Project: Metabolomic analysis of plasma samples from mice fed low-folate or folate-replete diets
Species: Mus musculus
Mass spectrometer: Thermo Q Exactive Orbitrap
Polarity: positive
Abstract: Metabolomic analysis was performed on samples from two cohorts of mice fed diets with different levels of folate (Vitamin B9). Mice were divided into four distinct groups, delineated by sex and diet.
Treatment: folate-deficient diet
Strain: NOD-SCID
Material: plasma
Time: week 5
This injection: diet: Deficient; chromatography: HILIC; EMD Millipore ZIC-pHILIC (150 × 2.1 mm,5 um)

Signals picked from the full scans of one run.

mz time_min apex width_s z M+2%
393.286 1.71 2.1e7 16 1 4
376.259 1.71 1.5e7 16 1 3
87.399 1.71 7.8e6 12 - -
703.573 1.71 6.6e6 22 1 10
734.568 1.71 4.0e6 25 1 15
84.508 1.71 3.9e6 5 - -
87.511 1.71 3.9e6 23 - -
701.557 1.71 2.9e6 21 1 -
800.614 1.71 2.6e6 31 - -
84.620 1.71 2.1e6 20 - -
815.632 1.71 1.7e6 30 1 -
310.310 1.71 1.2e6 16 1 -
352.320 1.71 9.8e5 17 - -
746.568 1.73 1.5e6 20 1 -
400.254 1.73 1.1e6 16 - -
798.597 1.73 1.1e6 21 - -
745.557 1.73 9.4e5 18 - -
838.628 1.74 1.7e6 28 1 -
336.326 1.74 1.1e6 15 1 -
282.279 1.76 3.4e7 15 1 2
184.073 1.76 2.1e7 35 1 -
280.263 1.76 1.2e7 15 1 -
84.508 1.76 3.7e6 15 - -
263.237 1.76 2.7e6 13 - -
256.263 1.76 2.0e6 9 1 -
355.284 1.76 1.5e6 14 - -
774.595 1.76 1.4e6 23 1 -
744.589 1.76 1.1e6 16 - -
239.164 1.76 1.1e6 8 - -
785.649 1.76 9.8e5 21 1 -
329.005 1.76 8.6e5 10 - -
327.008 1.76 8.5e5 10 - -
279.232 1.76 8.3e5 13 - -
547.359 1.78 4.8e6 24 - -
552.403 1.78 3.5e6 25 1 -
570.354 1.78 3.1e6 21 1 -
502.293 1.78 1.7e6 21 1 -
453.368 1.78 9.3e5 17 1 -
549.375 1.78 9.2e5 25 - -
219.195 1.78 8.6e5 13 - -
